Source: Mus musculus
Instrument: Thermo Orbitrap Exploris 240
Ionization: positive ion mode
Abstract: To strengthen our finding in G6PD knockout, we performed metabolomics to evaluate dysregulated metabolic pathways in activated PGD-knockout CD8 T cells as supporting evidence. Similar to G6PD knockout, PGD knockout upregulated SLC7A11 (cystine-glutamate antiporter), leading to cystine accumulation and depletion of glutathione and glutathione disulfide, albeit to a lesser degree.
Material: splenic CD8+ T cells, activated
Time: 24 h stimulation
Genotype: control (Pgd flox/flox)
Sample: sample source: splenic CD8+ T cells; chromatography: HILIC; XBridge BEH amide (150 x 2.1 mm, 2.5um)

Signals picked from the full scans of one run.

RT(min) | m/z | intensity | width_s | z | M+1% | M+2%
3.32 | 183.162 | 8.6e5 | 6 | 1 | 6 | 33
3.32 | 143.154 | 8.4e5 | 6 | 1 | 6 | -
3.32 | 212.212 | 7.8e5 | 6 | 1 | 9 | -
3.34 | 141.139 | 2.7e6 | 14 | 1 | 6 | -
3.38 | 180.102 | 1.9e6 | 11 | - | - | -
3.45 | 200.237 | 8.5e6 | 19 | - | - | -
3.49 | 139.123 | 1.2e7 | 8 | - | - | -
3.53 | 164.143 | 1.3e6 | 13 | - | - | -
3.55 | 180.102 | 1.6e6 | 7 | - | - | -
3.57 | 200.237 | 1.0e7 | 7 | - | - | -
3.57 | 167.154 | 1.9e6 | 7 | - | - | -
3.57 | 150.128 | 1.4e6 | 15 | - | - | -
3.57 | 178.159 | 1.2e6 | 15 | - | - | -
3.61 | 122.096 | 3.7e6 | 6 | - | - | -
3.61 | 164.143 | 1.6e6 | 5 | - | - | -
3.79 | 355.063 | 1.5e6 | 35 | 1 | 20 | 3
3.81 | 122.096 | 6.2e6 | 13 | - | - | -
3.81 | 240.181 | 2.9e6 | 41 | 1 | 9 | -
3.81 | 284.207 | 2.9e6 | 32 | 1 | 11 | 1
3.81 | 328.233 | 1.4e6 | 15 | 1 | 13 | -
3.83 | 139.123 | 2.6e7 | 13 | 1 | 8 | -
3.83 | 157.134 | 1.6e7 | 8 | 1 | 8 | -
3.83 | 185.165 | 5.6e6 | 13 | 1 | 10 | -
3.83 | 210.197 | 5.2e6 | 13 | 1 | 12 | -
3.83 | 167.154 | 4.2e6 | 13 | 1 | 9 | -
3.83 | 184.181 | 4.0e6 | 13 | 1 | 7 | -
3.83 | 159.149 | 3.0e6 | 15 | - | - | -
3.83 | 141.139 | 2.9e6 | 13 | 1 | 6 | -
3.83 | 182.165 | 2.4e6 | 13 | 1 | 7 | 4
3.83 | 183.149 | 2.1e6 | 13 | 1 | 8 | -
3.83 | 132.102 | 2.0e6 | 19 | 1 | 4 | -
3.83 | 183.162 | 1.4e6 | 11 | 1 | 6 | 32
3.83 | 158.118 | 7.9e5 | 12 | 1 | 6 | -
3.83 | 212.212 | 7.6e5 | 11 | 1 | 7 | -
3.83 | 143.154 | 7.4e5 | 12 | 1 | 5 | -
3.85 | 136.112 | 2.0e6 | 10 | - | - | -
3.85 | 289.169 | 8.1e5 | 10 | 1 | 7 | 96
3.91 | 157.134 | 1.4e7 | 6 | - | - | -
3.91 | 178.159 | 3.3e6 | 11 | 1 | 10 | -
3.91 | 144.982 | 2.1e6 | 7 | 1 | 2 | 42
3.93 | 150.128 | 4.7e6 | 11 | 1 | 8 | -
3.93 | 164.143 | 4.4e6 | 11 | 1 | 10 | -
3.93 | 136.112 | 3.0e6 | 5 | 1 | 7 | -
3.95 | 122.096 | 1.4e7 | 9 | 1 | 8 | -
3.95 | 160.043 | 5.8e6 | 4 | 1 | 4 | 3
3.95 | 380.164 | 5.4e6 | 4 | 1 | 18 | -
3.95 | 238.090 | 4.3e6 | 5 | 1 | 10 | 3
3.95 | 300.217 | 2.0e6 | 4 | 1 | 14 | -
3.95 | 237.196 | 8.7e5 | 4 | - | - | -
3.96 | 382.216 | 2.6e6 | 4 | - | - | -
3.96 | 335.106 | 2.0e6 | 4 | 1 | 14 | -
3.96 | 617.247 | 1.8e6 | 3 | - | - | -
3.96 | 367.115 | 1.1e6 | 4 | - | - | -
3.96 | 643.226 | 1.0e6 | 3 | - | - | -
3.96 | 176.071 | 9.4e5 | 4 | - | - | -
3.96 | 354.185 | 7.7e5 | 3 | - | - | -
3.96 | 517.331 | 7.5e5 | 4 | - | - | -
3.98 | 309.127 | 1.1e8 | 5 | 1 | 17 | 4
3.98 | 768.555 | 4.0e6 | 5 | 1 | 46 | 18
3.98 | 766.540 | 2.6e6 | 5 | 1 | 47 | -
3.98 | 740.524 | 2.0e6 | 5 | 1 | 44 | -
3.98 | 764.524 | 1.9e6 | 5 | 1 | 48 | -
3.98 | 724.529 | 1.9e6 | 5 | 1 | 47 | 11
3.98 | 138.091 | 1.7e6 | 5 | 1 | 6 | -
3.98 | 792.555 | 1.5e6 | 5 | 1 | 45 | -
3.98 | 750.545 | 1.4e6 | 5 | 1 | 46 | -
3.98 | 748.529 | 1.4e6 | 5 | 1 | 41 | -
3.98 | 249.135 | 1.3e6 | 4 | - | - | -
3.98 | 190.090 | 1.1e6 | 4 | - | - | -
3.98 | 886.633 | 1.1e6 | 4 | 1 | 59 | -
3.98 | 794.570 | 1.1e6 | 5 | 1 | 47 | -
3.98 | 752.561 | 1.1e6 | 5 | 1 | 47 | 13
3.98 | 790.539 | 1.0e6 | 5 | 1 | 48 | -
3.98 | 243.088 | 7.9e5 | 3 | - | - | -
4.00 | 782.570 | 2.3e7 | 5 | 1 | 49 | -
4.00 | 810.600 | 2.1e7 | 5 | 1 | 49 | 28
4.00 | 808.585 | 1.6e7 | 5 | 1 | 50 | -
4.00 | 806.570 | 8.0e6 | 5 | 1 | 52 | -
4.00 | 834.601 | 5.9e6 | 6 | 1 | 52 | -
4.00 | 836.617 | 5.2e6 | 5 | 1 | 47 | -
4.00 | 832.586 | 3.4e6 | 5 | 1 | 55 | -
4.00 | 838.632 | 2.7e6 | 6 | 1 | 51 | 14
4.00 | 780.555 | 2.0e6 | 5 | 1 | 50 | -
4.00 | 768.590 | 1.9e6 | 5 | 1 | 47 | 18
4.00 | 794.607 | 1.5e6 | 5 | 1 | 49 | -
4.00 | 858.602 | 1.4e6 | 5 | 1 | 54 | -
4.00 | 796.586 | 1.2e6 | 5 | 1 | 54 | -
4.00 | 860.617 | 1.2e6 | 4 | 1 | 56 | -
4.00 | 862.633 | 9.3e5 | 5 | 1 | 52 | -
4.00 | 792.591 | 7.8e5 | 5 | 1 | 52 | -
4.00 | 864.649 | 7.3e5 | 5 | 1 | 53 | 27
4.01 | 784.584 | 1.8e7 | 6 | 1 | 43 | -
4.01 | 786.600 | 1.4e7 | 7 | 1 | 45 | 22
4.01 | 756.556 | 2.4e6 | 5 | 1 | 45 | -
4.01 | 772.587 | 1.2e6 | 7 | 1 | 46 | -
4.01 | 754.540 | 9.7e5 | 6 | 1 | 47 | -
4.01 | 744.556 | 9.1e5 | 7 | 1 | 46 | -
4.03 | 758.570 | 1.8e7 | 6 | 1 | 46 | -
4.03 | 730.540 | 2.4e6 | 6 | 1 | 46 | -
4.03 | 123.055 | 1.9e6 | 4 | - | - | -
4.04 | 760.585 | 3.5e7 | 9 | 1 | 46 | 12
4.04 | 732.555 | 2.0e7 | 7 | 1 | 44 | 1
4.04 | 746.571 | 3.1e6 | 8 | 1 | 44 | 11
4.04 | 718.540 | 1.1e6 | 8 | 1 | 41 | -
4.04 | 774.602 | 8.2e5 | 13 | 1 | 48 | 13
4.06 | 734.569 | 1.2e7 | 12 | 1 | 38 | 10
4.06 | 704.524 | 2.6e6 | 7 | 1 | 43 | -
4.06 | 746.606 | 1.7e6 | 14 | 1 | 47 | 11
4.08 | 200.237 | 1.9e7 | 33 | 1 | 14 | -
4.08 | 706.539 | 1.3e7 | 9 | 1 | 42 | 10
4.08 | 720.555 | 1.5e6 | 11 | 1 | 41 | 11
4.11 | 367.180 | 2.7e6 | 11 | 1 | 20 | 2
4.13 | 123.055 | 1.7e7 | 8 | 1 | 6 | -
4.13 | 678.507 | 1.9e6 | 8 | 1 | 39 | 8
4.13 | 354.185 | 9.9e5 | 11 | 1 | 17 | 5
4.14 | 176.074 | 1.9e6 | 18 | 1 | 6 | 5
4.16 | 904.591 | 1.4e6 | 9 | 1 | 55 | 16
4.16 | 902.576 | 9.6e5 | 10 | 1 | 53 | -
4.16 | 836.544 | 7.3e5 | 14 | 1 | 52 | -
4.18 | 281.096 | 8.3e5 | 16 | 1 | 13 | 5
4.25 | 200.237 | 2.2e7 | 25 | 1 | 15 | 1
4.29 | 195.123 | 4.9e6 | 31 | 1 | 8 | 1
4.29 | 304.300 | 8.5e5 | 37 | 1 | 22 | -
4.31 | 151.096 | 9.2e5 | 31 | 1 | 5 | -
4.33 | 270.316 | 3.3e6 | 12 | 1 | 19 | 1
4.43 | 239.149 | 2.9e6 | 42 | - | - | -
4.45 | 298.097 | 2.0e6 | 12 | 1 | 10 | 4
4.47 | 170.081 | 2.4e6 | 37 | - | - | -
4.47 | 240.180 | 1.0e6 | 36 | 1 | 9 | -
4.49 | 139.123 | 2.7e6 | 8 | - | - | -
4.51 | 284.207 | 7.5e5 | 30 | 1 | 11 | -
4.53 | 185.165 | 9.4e5 | 30 | 1 | 8 | -
4.61 | 122.096 | 1.6e6 | 8 | - | - | -
4.71 | 157.133 | 4.2e6 | 29 | 1 | 8 | -
4.71 | 167.154 | 7.8e5 | 36 | - | - | -
4.71 | 210.196 | 7.3e5 | 34 | - | - | -
4.75 | 122.096 | 1.7e6 | 10 | - | - | -
4.80 | 202.180 | 6.0e6 | 18 | 1 | 12 | -
4.85 | 122.096 | 1.7e6 | 10 | - | - | -
4.85 | 139.123 | 1.7e6 | 6 | - | - | -
4.87 | 157.133 | 1.9e6 | 8 | - | - | -
4.95 | 164.143 | 7.8e5 | 9 | - | - | -
5.13 | 195.123 | 2.4e6 | 53 | - | - | -
5.13 | 171.149 | 1.2e6 | 9 | - | - | -
5.16 | 170.081 | 2.4e6 | 19 | - | - | -
5.35 | 164.143 | 8.2e5 | 34 | - | - | -
5.40 | 139.123 | 2.3e6 | 40 | - | - | -
5.40 | 150.128 | 7.9e5 | 39 | - | - | -
5.45 | 157.134 | 2.4e6 | 55 | - | - | -
5.45 | 185.165 | 8.0e5 | 53 | - | - | -
5.49 | 122.096 | 1.8e6 | 5 | - | - | -
5.52 | 171.149 | 3.3e6 | 23 | 1 | 9 | -
5.56 | 170.081 | 4.1e6 | 41 | 1 | 8 | -
5.56 | 122.096 | 1.9e6 | 7 | - | - | -
5.56 | 150.128 | 8.1e5 | 16 | - | - | -
5.63 | 703.576 | 7.6e5 | 35 | 1 | 44 | -
5.65 | 139.123 | 3.2e6 | 17 | - | - | -
5.76 | 139.123 | 1.8e6 | 10 | - | - | -
5.84 | 167.093 | 7.2e5 | 12 | - | - | -
5.93 | 139.123 | 1.6e6 | 5 | - | - | -
6.02 | 122.096 | 2.0e6 | 30 | - | - | -
6.02 | 139.123 | 1.9e6 | 5 | - | - | -
6.02 | 195.123 | 1.8e6 | 10 | - | - | -
6.19 | 139.123 | 2.6e6 | 5 | - | - | -
6.21 | 157.134 | 2.0e6 | 23 | - | - | -
6.21 | 122.096 | 2.0e6 | 8 | - | - | -
6.21 | 185.165 | 7.4e5 | 23 | - | - | -
6.23 | 167.093 | 1.2e6 | 23 | - | - | -
6.31 | 122.096 | 2.2e6 | 17 | - | - | -
6.37 | 164.143 | 8.6e5 | 66 | - | - | -
6.40 | 150.128 | 8.2e5 | 66 | - | - | -
6.56 | 139.123 | 1.7e6 | 21 | - | - | -
6.56 | 157.134 | 1.3e6 | 28 | - | - | -
6.58 | 122.096 | 2.3e6 | 23 | - | - | -
6.72 | 122.096 | 2.1e6 | 7 | - | - | -
6.72 | 179.041 | 8.1e5 | 29 | - | - | -
6.74 | 130.159 | 1.2e6 | 11 | - | - | -
6.85 | 524.371 | 5.9e6 | 5 | 1 | 29 | 4
6.85 | 522.356 | 2.4e6 | 5 | 1 | 28 | -
6.85 | 194.081 | 1.4e6 | 5 | 1 | 11 | -
6.85 | 643.226 | 1.2e6 | 4 | 1 | 36 | 6
6.85 | 482.325 | 1.0e6 | 4 | 1 | 25 | -
6.85 | 669.205 | 7.4e5 | 4 | 1 | 38 | -
6.87 | 496.340 | 9.3e6 | 4 | 1 | 27 | 4
6.87 | 130.159 | 5.0e6 | 3 | - | - | -
6.87 | 454.293 | 8.4e5 | 4 | 1 | 22 | -
6.89 | 195.123 | 6.4e6 | 31 | 1 | 9 | 1
6.91 | 239.149 | 5.9e6 | 11 | 1 | 11 | 1
6.91 | 300.202 | 3.1e6 | 9 | 1 | 13 | 1
6.91 | 344.228 | 1.8e6 | 9 | 1 | 14 | 1
6.91 | 283.175 | 1.8e6 | 9 | 1 | 11 | -
6.91 | 256.175 | 1.4e6 | 11 | 1 | 9 | -
6.91 | 261.131 | 8.6e5 | 10 | 1 | 10 | -
6.91 | 217.105 | 8.4e5 | 32 | 1 | 7 | -
6.93 | 130.159 | 7.2e6 | 7 | 1 | 8 | -
6.98 | 713.067 | 1.1e7 | 36 | 1 | 13 | 79
6.98 | 711.070 | 9.1e6 | 39 | 1 | 14 | -
6.98 | 717.060 | 4.9e6 | 36 | 1 | 7 | 43
6.98 | 709.074 | 4.6e6 | 39 | 1 | 11 | -
6.98 | 179.040 | 2.5e6 | 15 | - | - | -
